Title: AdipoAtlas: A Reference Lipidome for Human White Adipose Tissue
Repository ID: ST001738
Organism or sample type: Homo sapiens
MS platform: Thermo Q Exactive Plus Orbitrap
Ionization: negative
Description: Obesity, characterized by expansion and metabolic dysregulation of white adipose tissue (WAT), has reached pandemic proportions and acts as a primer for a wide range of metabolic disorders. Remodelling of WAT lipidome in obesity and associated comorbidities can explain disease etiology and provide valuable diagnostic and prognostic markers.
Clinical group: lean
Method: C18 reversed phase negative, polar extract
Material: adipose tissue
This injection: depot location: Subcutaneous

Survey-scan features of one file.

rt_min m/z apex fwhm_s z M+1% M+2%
24.88 181.976 4.6e4 11 - - -
24.89 112.987 1.2e5 2 - - -
24.90 115.921 3.0e5 7 - - -
24.95 115.921 3.1e5 3 - - -
24.99 374.906 5.3e5 338 - - -
24.99 115.921 3.2e5 4 - - -
25.06 216.937 6.8e4 17 - - -
25.07 704.815 5.2e4 158 - - -
25.08 500.853 9.9e4 159 - - -
25.09 181.976 4.3e4 11 - - -
25.11 522.914 6.9e4 164 - - -
25.12 442.894 5.3e5 198 - - -
25.12 160.976 2.3e5 7 - - -
25.13 366.875 5.7e4 162 - - -
25.14 725.876 4.7e4 161 1 32 -
25.16 160.976 2.1e5 3 - - -
25.21 716.840 5.8e4 32 - - -
25.22 115.921 3.5e5 11 - - -
25.22 160.976 2.2e5 4 - - -
25.23 510.881 5.0e5 162 - - -
25.23 792.860 1.9e5 162 - - -
25.23 216.937 7.0e4 25 - - -
25.24 656.885 5.5e5 162 - - -
25.27 526.855 7.4e4 162 - - -
25.27 181.976 4.1e4 13 - - -
25.29 496.949 4.9e4 162 - - -
25.30 160.976 2.2e5 5 - - -
25.32 782.831 1.1e5 159 - - -
25.35 115.921 3.4e5 22 - - -
25.40 160.976 2.1e5 8 - - -
25.52 160.976 2.1e5 4 - - -
25.52 187.942 9.7e4 471 - - -
25.56 770.865 4.1e4 33 - - -
25.57 310.931 5.2e5 33 - - -
25.57 918.806 4.0e4 27 - - -
25.59 724.873 3.0e5 162 - - -
25.59 850.819 6.4e4 141 - - -
25.59 570.837 6.4e4 158 - - -
25.59 216.937 6.2e4 4 - - -
25.60 160.976 2.0e5 4 - - -
25.61 527.871 4.0e4 148 - - -
25.64 160.976 2.1e5 4 - - -
25.64 928.835 6.9e4 125 - - -
25.64 511.885 5.1e4 122 - - -
25.64 624.861 4.6e4 39 - - -
25.65 648.853 8.3e4 129 - - -
25.65 181.976 5.6e4 10 - - -
25.69 115.921 3.4e5 6 - - -
25.69 390.881 4.5e4 165 - - -
25.70 502.850 6.9e4 157 - - -
25.71 160.976 2.2e5 5 - - -
25.75 673.875 4.1e4 60 - - -
25.76 512.878 1.7e5 160 - - -
25.76 228.903 7.7e4 227 - - -
25.80 589.901 1.3e5 163 - - -
25.80 401.925 1.1e5 164 - - -
25.81 160.976 2.2e5 4 - - -
25.81 157.012 1.9e5 413 - - -
25.83 119.947 8.5e4 164 - - -
25.83 638.824 5.7e4 74 - - -
25.83 322.893 4.4e4 27 - - -
25.86 115.921 3.3e5 5 - - -
25.86 216.937 8.3e4 64 - - -
25.86 556.874 5.6e4 161 - - -
25.86 564.936 4.0e4 155 - - -
25.87 594.843 7.2e4 160 - - -
25.87 181.976 5.1e4 8 - - -
25.91 113.024 4.7e4 9 - - -
25.93 394.853 4.0e4 35 - - -
25.95 364.878 8.7e4 162 - - -
25.95 238.932 6.5e5 346 - - -
25.95 578.869 4.1e5 160 - - -
26.00 115.921 3.2e5 8 - - -
26.01 714.844 1.7e5 159 - - -
26.01 432.865 8.6e4 162 - - -
26.01 454.927 7.8e4 165 - - -
26.01 181.976 4.6e4 10 - - -
26.02 646.856 2.6e5 160 - - -
26.02 160.976 2.2e5 4 - - -
26.02 636.828 7.8e4 158 - - -
26.04 590.902 5.6e4 161 - - -
26.06 160.976 2.3e5 3 - - -
26.07 580.866 1.3e5 159 - - -
26.12 115.921 3.1e5 7 - - -
26.13 306.919 8.3e5 345 - - -
26.15 299.919 6.0e4 334 - - -
26.16 160.976 2.1e5 5 - - -
26.21 249.964 1.8e5 350 - - -
26.21 115.921 3.3e5 5 - - -
26.23 579.872 4.8e4 126 - - -
26.28 102.957 6.1e5 354 - - -
26.32 292.987 7.1e4 236 - - -
26.34 360.974 7.1e4 164 - - -
26.34 160.976 2.3e5 4 - - -
26.35 307.922 4.9e4 86 - - -
26.46 160.976 2.2e5 3 - - -
26.50 197.963 1.1e5 163 - - -
26.51 308.916 2.6e5 343 - - -
26.51 296.890 1.4e5 197 - - -
26.52 160.976 2.4e5 6 - - -
26.54 170.944 1.4e5 346 - - -
26.56 428.961 5.7e4 87 - - -
26.57 469.913 1.1e5 162 - - -
26.57 146.966 1.0e5 126 - - -
26.57 458.868 6.3e4 163 - - -
26.58 317.951 2.0e5 348 - - -
26.58 376.904 1.8e5 198 - - -
26.58 537.900 9.9e4 159 - - -
26.58 420.900 5.9e4 164 - - -
26.59 160.976 2.2e5 2 - - -
26.59 605.888 7.5e4 154 - - -
26.61 333.938 1.5e5 163 - - -
26.61 138.020 7.9e4 562 - - -
26.61 662.830 4.9e4 133 - - -
26.62 642.836 4.0e4 57 - - -
26.63 160.976 2.2e5 4 - - -
26.64 139.007 2.9e5 151 - - -
26.67 488.887 5.9e4 56 - - -
26.67 205.014 5.5e4 104 - - -
26.72 160.976 1.9e5 3 - - -
26.74 160.976 2.2e5 6 - - -
26.77 265.951 1.1e5 164 - - -
26.78 181.976 4.9e4 4 - - -
26.79 469.873 4.2e4 63 - - -
26.80 434.862 6.6e4 161 - - -
26.82 240.929 2.2e5 345 - - -
26.82 205.014 4.6e4 11 - - -
26.84 181.976 4.1e4 3 - - -
26.85 160.976 2.1e5 5 - - -
26.88 375.910 4.1e4 92 - - -
26.89 129.976 4.4e5 349 - - -
26.89 265.875 6.7e4 157 - - -
26.89 531.883 4.0e4 46 - - -
26.90 181.976 4.0e4 4 - - -
26.91 205.014 4.8e4 7 - - -
26.92 181.976 5.2e4 13 - - -
26.94 298.887 9.3e4 162 - - -
26.96 335.896 5.1e4 79 - - -
26.97 104.954 2.4e5 354 - - -
27.00 112.983 5.9e4 4 - - -
27.01 160.976 2.3e5 7 - - -
27.03 155.874 1.2e5 493 - - -
27.04 318.952 8.1e4 306 - - -
27.05 115.921 3.8e5 29 - - -
27.05 356.888 4.9e4 93 - - -
27.06 172.941 5.8e4 199 - - -
27.06 172.958 5.8e4 10 - - -
27.06 101.934 4.9e4 58 - - -
27.07 568.840 9.5e4 158 - - -
27.10 574.849 5.5e4 113 - - -
27.13 160.976 2.5e5 12 - - -
27.16 181.976 4.5e4 4 - - -
27.20 157.872 5.4e4 71 - - -
27.21 115.921 3.6e5 9 - - -
27.21 323.909 5.4e4 121 - - -
27.21 205.014 4.9e4 27 - - -
27.22 368.889 1.8e5 150 - - -
27.24 115.921 3.1e5 2 - - -
27.28 160.976 2.3e5 4 - - -
27.29 504.864 1.6e5 157 - - -
27.31 230.900 5.3e4 162 - - -
27.35 436.877 1.5e5 123 - - -
27.36 121.913 4.5e4 113 - - -
27.36 115.921 3.3e5 14 - - -
27.36 181.976 4.3e4 18 - - -
27.37 451.292 1.2e5 20 1 22 -
27.37 263.877 1.2e5 158 - - -
27.37 169.834 4.4e4 23 - - -
27.40 128.035 8.1e4 465 - - -
27.42 521.914 1.6e5 164 - - -
27.43 160.976 2.8e5 4 - - -
27.43 860.847 1.0e5 160 - - -
27.43 401.885 8.6e4 127 - - -
27.43 250.965 7.4e4 228 - - -
27.43 657.889 7.1e4 161 - - -
27.43 404.882 5.7e4 98 - - -
27.43 395.908 4.3e4 98 - - -
27.43 537.860 4.1e4 75 - - -
27.44 640.839 1.1e5 113 - - -
27.44 506.861 5.9e4 101 - - -
27.44 443.897 4.5e4 41 - - -
27.45 588.898 1.2e6 162 - - -
27.45 402.885 1.0e5 37 - - -
27.45 708.826 8.3e4 86 - - -
27.45 740.846 7.0e4 161 - - -
27.45 808.834 5.8e4 11 - - -
27.45 438.874 5.6e4 80 - - -
27.46 514.893 9.7e5 103 1 10 4
27.46 536.884 2.4e5 162 1 12 -
27.46 604.872 2.1e5 161 - - -
27.46 786.843 1.9e5 8 1 16 -
27.46 572.852 1.5e5 122 - - -
27.46 333.898 1.2e5 150 - - -
27.46 854.830 1.0e5 8 1 26 -
27.46 264.934 6.3e4 313 - - -
27.46 567.905 5.5e4 9 - - -
27.46 866.804 4.2e4 6 - - -
27.46 990.805 4.2e4 7 - - -
27.47 582.881 7.2e5 85 - - -
27.47 650.868 4.1e5 82 1 14 -
